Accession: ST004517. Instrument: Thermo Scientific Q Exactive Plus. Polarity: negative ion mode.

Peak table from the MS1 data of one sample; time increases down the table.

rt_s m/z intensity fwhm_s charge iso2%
525 491.229 2.2e5 3 1 -
525 289.108 9.8e4 4 1 -
525 1075.634 8.6e5 3 1 20
525 380.147 3.0e5 3 1 9
526 999.599 3.4e5 3 1 17
526 243.160 1.5e5 3 1 -
526 429.196 1.4e5 3 1 -
526 313.166 1.2e5 6 1 -
527 466.293 1.8e5 4 1 -
527 275.187 1.0e5 3 - -
527 257.166 1.0e5 5 1 -
527 401.218 2.9e5 8 1 -
527 257.140 2.8e5 3 1 -
527 290.140 1.8e5 3 1 -
527 341.118 9.5e4 4 - -
528 229.081 5.7e5 3 2 -
528 385.093 1.8e5 3 1 -
528 245.140 5.4e5 6 1 -
528 445.190 1.4e5 4 1 -
529 232.102 1.3e5 4 1 -
529 484.209 1.7e5 7 1 -
530 473.203 3.9e5 3 1 6
530 315.182 1.3e5 5 1 -
530 393.131 9.6e4 5 1 -
530 330.135 4.5e5 6 1 5
530 443.156 2.7e5 4 1 6
530 468.251 2.0e5 3 1 -
530 387.239 1.8e5 4 1 -
531 257.130 1.7e5 3 1 -
531 381.229 1.4e5 4 1 -
531 331.130 1.1e5 4 1 -
531 327.145 3.7e5 3 1 -
531 1089.613 1.6e5 6 - -
531 279.135 1.2e5 3 - -
532 1119.661 8.6e5 3 1 20
532 385.169 6.5e5 3 1 5
532 345.228 3.3e5 10 1 -
532 327.218 2.2e5 7 1 -
532 221.080 1.3e5 5 - -
532 418.235 1.2e5 3 1 -
533 519.209 5.3e5 3 1 6
533 431.211 2.0e5 3 1 -
533 112.986 1.0e6 36 - -
533 1043.627 2.7e5 3 1 18
533 373.187 1.8e5 4 1 -
533 383.154 9.8e4 4 1 -
534 374.161 1.3e5 6 - -
534 443.175 1.2e5 6 1 -
534 315.136 9.6e4 4 1 -
534 359.172 3.2e5 6 1 -
535 1133.640 1.5e5 6 1 21
535 409.260 1.5e5 3 1 -
535 301.166 1.1e5 5 1 -
535 455.205 1.0e5 4 1 -
535 445.199 2.3e5 7 1 -
535 487.238 1.3e5 7 1 -
536 459.170 5.0e5 3 - -
536 609.329 3.2e5 5 1 8
536 269.140 2.1e5 6 1 -
536 311.104 2.1e5 4 1 -
536 265.106 1.5e5 4 - -
536 491.229 1.4e5 3 - -
536 306.120 1.2e5 4 - -
537 271.155 2.4e5 7 1 -
537 329.161 1.2e5 7 - -
537 287.150 5.6e5 3 1 6
538 1163.687 6.2e5 4 1 22
539 315.124 2.7e5 4 1 -
539 387.109 2.6e5 3 1 -
539 416.198 1.3e5 3 1 -
540 329.103 5.2e5 4 1 -
540 357.192 2.9e5 9 1 -
540 1087.633 1.9e5 3 1 20
540 431.211 1.7e5 4 1 -
540 259.155 1.4e5 3 - -
540 255.160 1.1e5 6 1 -
541 375.203 3.3e5 4 1 -
541 429.195 2.3e5 4 1 -
541 415.216 2.2e5 4 1 -
541 313.108 8.3e5 4 1 2
541 376.104 3.8e5 4 1 -
542 273.171 4.5e5 4 1 -
542 517.229 3.1e5 4 1 6
542 501.217 4.6e5 3 1 7
542 380.147 3.1e5 3 1 -
543 487.182 2.3e5 4 1 -
543 377.070 2.1e5 4 1 -
544 563.235 6.4e5 4 1 7
544 447.206 2.9e5 3 1 -
544 1177.667 9.9e4 6 1 23
544 112.986 9.7e5 6 - -
544 187.861 1.2e5 53 - -
546 1131.661 1.9e5 3 1 21
546 927.556 1.1e5 3 1 -
546 269.140 1.3e5 4 1 -
547 385.169 8.3e5 3 1 4
547 529.339 1.2e5 3 1 -
548 577.214 1.0e5 6 1 -
548 257.140 1.1e5 4 1 -
548 345.228 4.7e5 7 1 -
549 510.225 1.5e5 3 1 -
549 375.203 2.2e5 3 1 -
549 377.070 2.1e5 3 1 -
550 367.187 5.1e5 5 1 -
550 303.172 2.0e5 6 1 -
550 387.154 2.0e5 3 1 -
550 404.183 1.8e5 3 1 -
550 291.172 1.2e5 6 1 -
550 321.182 7.2e5 6 1 3
550 259.182 5.5e5 6 1 -
550 416.198 1.2e5 3 1 -
551 466.292 1.0e6 5 1 4
551 384.178 1.4e5 6 - -
551 154.062 1.7e5 5 - -
552 112.986 1.0e6 4 - -
552 561.255 2.9e5 3 1 -
552 253.051 2.7e5 4 1 -
552 459.225 1.9e5 5 1 -
552 1175.688 1.3e5 4 1 25
553 297.135 1.1e5 5 1 -
554 497.312 1.8e5 4 1 -
554 269.094 1.6e5 4 1 -
554 971.566 1.1e5 3 1 -
554 607.261 7.8e5 3 1 7
554 238.109 5.5e5 4 1 -
554 531.209 2.2e5 4 1 -
554 281.103 2.0e5 4 1 -
554 429.195 1.5e5 4 1 -
554 453.298 1.1e5 4 1 -
555 350.013 1.3e5 6 1 -
555 464.099 1.1e5 4 1 -
556 371.171 1.3e5 4 1 -
556 320.187 1.2e5 3 1 -
556 255.067 4.0e5 4 1 -
556 633.293 2.5e5 3 1 9
557 301.145 6.1e5 3 1 -
557 146.966 4.4e5 112 - -
557 283.155 1.2e5 6 1 -
557 364.141 1.1e5 3 1 -
558 317.197 7.6e5 3 1 -
559 443.175 1.1e5 4 1 -
560 623.345 2.6e5 3 1 -
560 199.098 1.0e5 4 - -
560 269.176 9.5e4 5 - -
560 418.214 5.8e5 3 1 4
560 1015.594 1.4e5 3 1 -
560 529.339 1.2e5 3 - -
560 453.298 9.6e4 3 1 -
561 237.077 1.3e5 4 1 -
561 329.161 1.2e5 7 1 -
562 355.177 4.7e5 7 1 -
562 605.281 2.7e5 3 1 6
562 525.253 1.9e5 3 1 -
562 387.109 7.3e5 3 1 -
562 223.095 1.0e5 4 - -
563 425.255 1.3e5 4 1 -
564 651.287 8.3e5 4 1 9
564 538.230 4.9e5 4 1 7
564 521.239 4.1e5 4 1 -
564 379.213 2.2e5 4 1 -
564 575.235 2.1e5 4 1 -
564 357.156 1.9e5 4 1 -
564 583.182 1.8e5 3 1 -
564 415.216 1.6e5 4 1 -
564 560.250 9.6e4 4 1 -
564 623.345 3.4e5 3 1 10
564 358.170 1.8e5 4 - -
564 349.177 1.6e5 4 1 -
565 494.295 1.1e5 4 1 -
566 385.093 2.1e5 4 1 -
566 386.173 2.1e5 4 1 -
566 445.190 9.4e5 3 1 3
566 287.056 1.5e5 4 1 -
567 389.125 6.8e5 3 1 3
567 393.195 2.4e5 5 1 -
567 273.077 2.0e5 3 1 -
567 1059.622 1.5e5 3 1 16
567 310.120 1.4e5 3 1 -
567 653.339 9.5e4 5 1 -
567 234.114 6.8e5 4 1 -
567 193.087 2.5e5 4 1 -
568 303.218 2.2e5 4 1 -
568 468.214 2.0e5 3 1 -
568 453.286 1.7e5 3 1 -
568 273.125 1.5e5 4 - -
568 665.266 9.8e4 7 - -
568 491.229 3.9e5 4 1 -
568 654.314 1.4e5 6 1 -
568 554.224 1.3e5 3 1 -
568 241.108 9.9e4 4 - -
569 589.304 2.9e5 6 1 -
569 579.263 1.1e5 4 1 -
570 359.208 2.2e5 8 1 -
570 91.004 2.0e5 468 - -
570 527.323 1.9e5 7 1 -
570 1185.684 1.4e5 4 1 -
570 374.161 1.3e5 5 1 -
570 381.228 1.2e5 4 1 -
570 957.571 7.0e5 3 1 20
570 615.316 4.7e5 4 1 11
